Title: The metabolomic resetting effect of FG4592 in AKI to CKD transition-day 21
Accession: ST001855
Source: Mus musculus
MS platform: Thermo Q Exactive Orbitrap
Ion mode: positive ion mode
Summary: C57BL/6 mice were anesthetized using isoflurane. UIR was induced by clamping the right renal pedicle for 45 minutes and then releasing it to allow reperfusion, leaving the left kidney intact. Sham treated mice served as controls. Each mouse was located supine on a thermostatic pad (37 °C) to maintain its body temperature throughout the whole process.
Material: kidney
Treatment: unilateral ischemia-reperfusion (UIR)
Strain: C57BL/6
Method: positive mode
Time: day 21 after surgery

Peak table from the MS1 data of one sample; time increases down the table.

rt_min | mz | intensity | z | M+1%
0.72 | 132.1 | 2.6e6 | 1 | 8
0.72 | 115.0 | 1.7e6 | - | -
0.72 | 144.1 | 1.4e6 | 1 | 11
0.72 | 130.1 | 1.3e6 | - | -
0.72 | 126.1 | 1.1e6 | 1 | 13
0.72 | 187.0 | 9.6e5 | - | -
0.72 | 138.1 | 7.8e5 | - | -
0.72 | 154.0 | 3.4e5 | - | -
0.72 | 217.2 | 2.7e5 | - | -
0.72 | 174.1 | 2.1e5 | - | -
0.72 | 164.1 | 2.0e5 | - | -
0.75 | 144.1 | 2.7e6 | 1 | 6
0.75 | 171.1 | 2.5e6 | 1 | 10
0.75 | 143.0 | 1.9e6 | - | -
0.75 | 183.0 | 1.8e6 | 1 | 8
0.75 | 136.1 | 1.1e6 | - | -
0.75 | 124.0 | 1.1e6 | 1 | 13
0.75 | 160.0 | 9.4e5 | - | -
0.75 | 114.1 | 8.6e5 | - | -
0.75 | 86.1 | 7.6e5 | - | -
0.75 | 158.1 | 6.6e5 | - | -
0.75 | 99.0 | 5.6e5 | - | -
0.75 | 128.0 | 4.8e5 | - | -
0.75 | 107.1 | 4.7e5 | - | -
0.75 | 436.3 | 2.2e5 | - | -
0.77 | 177.0 | 1.3e6 | 1 | 9
0.77 | 166.0 | 2.5e5 | - | -
0.77 | 143.1 | 2.4e5 | - | -
0.77 | 115.1 | 2.1e5 | - | -
0.79 | 101.1 | 2.1e6 | - | -
0.79 | 199.2 | 1.3e6 | - | -
0.79 | 126.1 | 1.1e6 | - | -
0.79 | 167.1 | 6.7e5 | - | -
0.79 | 128.1 | 4.2e5 | - | -
0.79 | 152.1 | 4.2e5 | - | -
0.79 | 137.1 | 3.9e5 | - | -
0.79 | 135.0 | 2.9e5 | - | -
0.79 | 392.3 | 2.6e5 | - | -
0.79 | 211.2 | 2.4e5 | - | -
0.82 | 137.0 | 2.0e6 | - | -
0.82 | 151.1 | 1.6e6 | - | -
0.82 | 136.0 | 5.8e5 | - | -
0.82 | 93.1 | 4.0e5 | - | -
0.82 | 112.0 | 3.2e5 | - | -
0.82 | 187.1 | 3.0e5 | - | -
0.82 | 135.1 | 2.8e5 | - | -
0.84 | 115.0 | 1.3e6 | - | -
0.84 | 129.1 | 1.1e6 | - | -
0.84 | 206.1 | 3.9e5 | - | -
0.84 | 169.1 | 3.7e5 | - | -
0.84 | 182.1 | 2.1e5 | - | -
0.87 | 128.1 | 2.0e6 | - | -
0.87 | 144.1 | 1.2e6 | 1 | 11
0.87 | 160.0 | 1.2e6 | - | -
0.87 | 130.1 | 1.0e6 | - | -
0.87 | 140.1 | 4.9e5 | - | -
0.89 | 138.1 | 6.6e5 | - | -
0.89 | 163.1 | 2.2e5 | - | -
0.94 | 205.1 | 3.2e6 | - | -
0.94 | 132.1 | 2.7e6 | - | -
0.97 | 152.1 | 3.9e5 | - | -
0.97 | 167.1 | 2.7e5 | - | -
0.97 | 135.1 | 2.4e5 | - | -
0.97 | 185.1 | 2.3e5 | - | -
0.99 | 107.1 | 4.4e5 | - | -
0.99 | 211.1 | 2.2e5 | - | -
1.01 | 171.1 | 2.5e6 | - | -
1.01 | 301.1 | 9.8e5 | 1 | 16
1.01 | 391.3 | 8.6e5 | - | -
1.01 | 223.1 | 6.6e5 | - | -
1.01 | 237.2 | 5.6e5 | - | -
1.01 | 100.1 | 3.3e5 | - | -
1.01 | 115.1 | 3.1e5 | - | -
1.01 | 174.1 | 2.6e5 | - | -
1.01 | 166.0 | 2.4e5 | - | -
1.01 | 157.1 | 2.0e5 | - | -
1.04 | 137.0 | 2.1e6 | 1 | 8
1.04 | 128.1 | 1.8e6 | - | -
1.04 | 144.1 | 1.3e6 | 1 | 14
1.04 | 199.2 | 1.2e6 | 1 | 15
1.04 | 144.1 | 1.1e6 | 1 | 16
1.04 | 129.1 | 6.9e5 | - | -
1.04 | 224.1 | 5.4e5 | - | -
1.04 | 193.0 | 5.4e5 | - | -
1.04 | 107.1 | 5.0e5 | - | -
1.04 | 167.1 | 4.7e5 | - | -
1.04 | 206.1 | 4.2e5 | - | -
1.04 | 135.1 | 3.3e5 | - | -
1.04 | 155.1 | 2.7e5 | - | -
1.04 | 126.0 | 2.3e5 | - | -
1.04 | 182.1 | 2.2e5 | - | -
1.04 | 173.0 | 2.1e5 | - | -
1.06 | 143.0 | 1.4e6 | - | -
1.06 | 123.1 | 1.3e6 | - | -
1.06 | 136.1 | 8.5e5 | - | -
1.06 | 187.1 | 3.1e5 | - | -
1.09 | 183.0 | 2.6e6 | - | -
1.09 | 160.0 | 2.0e6 | - | -
1.09 | 146.2 | 2.0e6 | 1 | 9
1.09 | 153.1 | 4.0e5 | - | -
